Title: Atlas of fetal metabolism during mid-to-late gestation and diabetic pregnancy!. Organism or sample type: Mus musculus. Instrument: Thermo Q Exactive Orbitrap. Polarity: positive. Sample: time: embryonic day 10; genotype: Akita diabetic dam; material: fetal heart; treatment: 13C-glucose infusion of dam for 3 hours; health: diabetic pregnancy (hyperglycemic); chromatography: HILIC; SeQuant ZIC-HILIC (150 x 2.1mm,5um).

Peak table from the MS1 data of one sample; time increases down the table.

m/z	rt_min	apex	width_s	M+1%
159.1124	5.54	7.7e4	41	-
212.1139	5.54	6.8e4	44	-
318.0699	5.54	5.8e4	16	-
235.1279	5.54	5.5e4	22	-
373.1357	5.54	5.3e4	19	-
212.0778	5.54	5.0e4	47	-
292.1492	5.54	4.5e4	19	-
422.1036	5.54	3.6e4	22	-
339.1753	5.54	3.3e4	22	-
399.3566	5.54	2.9e4	19	-
216.1223	5.54	2.7e4	41	-
754.3805	5.54	2.0e4	19	-
151.1114	5.54	1.4e4	19	-
173.0916	5.59	3.4e5	25	9
212.0612	5.59	1.8e5	51	-
118.1001	5.59	1.7e5	35	-
212.0860	5.59	1.7e5	47	-
194.1018	5.59	1.6e5	32	-
118.0817	5.59	1.6e5	35	-
118.0907	5.59	1.6e5	28	-
118.1212	5.59	1.5e5	19	-
445.0593	5.59	1.3e5	53	-
212.1253	5.59	1.2e5	22	-
352.1698	5.59	9.6e4	16	-
155.0099	5.59	8.6e4	38	-
212.1778	5.59	8.0e4	19	-
224.1121	5.59	7.3e4	41	-
147.0759	5.59	6.2e4	41	-
216.0859	5.59	4.1e4	29	-
201.0804	5.59	4.1e4	25	-
667.0852	5.59	4.0e4	47	-
500.2950	5.59	3.5e4	22	-
320.1692	5.59	3.4e4	31	-
286.1134	5.59	3.2e4	28	-
177.0865	5.59	3.1e4	31	-
402.1311	5.59	3.0e4	35	-
155.0559	5.59	3.0e4	22	-
190.0979	5.59	2.8e4	35	-
207.0759	5.59	2.7e4	22	-
380.1902	5.59	2.5e4	129	-
124.0967	5.59	2.3e4	54	-
252.1180	5.59	2.2e4	13	-
512.0974	5.59	2.1e4	16	-
176.0743	5.59	2.0e4	25	-
259.1037	5.59	2.0e4	25	-
226.1066	5.59	1.9e4	16	-
140.0451	5.59	1.6e4	16	-
185.1643	5.65	1.2e5	32	-
235.0917	5.65	7.3e4	22	-
341.1728	5.65	6.8e4	19	-
118.1031	5.65	6.6e4	22	-
604.3737	5.65	5.4e4	25	-
240.1082	5.65	4.5e4	22	-
212.1356	5.65	4.5e4	16	-
733.2519	5.65	3.5e4	25	50
334.1846	5.65	3.3e4	19	-
103.0504	5.65	2.8e4	19	-
250.1390	5.65	1.8e4	22	-
616.1747	5.70	8.5e4	102	44
245.0153	5.70	7.6e4	51	-
397.3412	5.70	7.2e4	35	-
113.0347	5.70	5.6e4	25	-
244.1282	5.70	5.4e4	38	-
117.0676	5.75	2.6e5	9	-
400.1135	5.75	1.7e5	41	17
118.0826	5.75	1.2e5	19	-
350.1542	5.75	5.9e4	19	-
382.1243	5.75	4.6e4	35	-
422.1807	5.75	4.1e4	22	-
270.0727	5.75	4.0e4	22	-
233.1124	5.75	2.0e4	13	-
116.0607	5.80	1.9e5	26	-
482.1533	5.80	9.7e4	41	-
112.0869	5.80	6.4e4	171	-
203.1385	5.80	5.0e4	29	-
337.1592	5.80	3.4e4	16	-
150.1121	5.80	3.0e4	61	-
212.0740	5.80	2.4e4	26	-
398.0971	5.80	2.3e4	19	-
416.0873	5.80	2.1e4	22	-
327.0914	5.80	1.8e4	23	-
116.0531	5.86	3.4e5	29	7
116.0621	5.86	2.6e5	26	-
189.1227	5.86	2.1e5	29	11
267.1188	5.86	1.4e5	23	17
257.0732	5.86	7.1e4	23	-
731.2368	5.86	6.8e4	29	42
395.3251	5.86	5.6e4	42	-
174.0381	5.86	4.4e4	23	-
456.1021	5.86	3.6e4	32	-
786.1597	5.86	2.7e4	13	-
273.0473	5.86	2.6e4	23	-
224.1273	5.86	2.1e4	26	-
211.0935	5.86	1.9e4	16	-
245.1486	5.86	1.8e4	45	-
160.1326	5.91	2.1e5	10	-
354.2008	5.91	1.4e5	32	20
602.3586	5.91	8.5e4	38	51
117.0870	5.91	8.2e4	16	-
120.0840	5.91	7.0e4	29	-
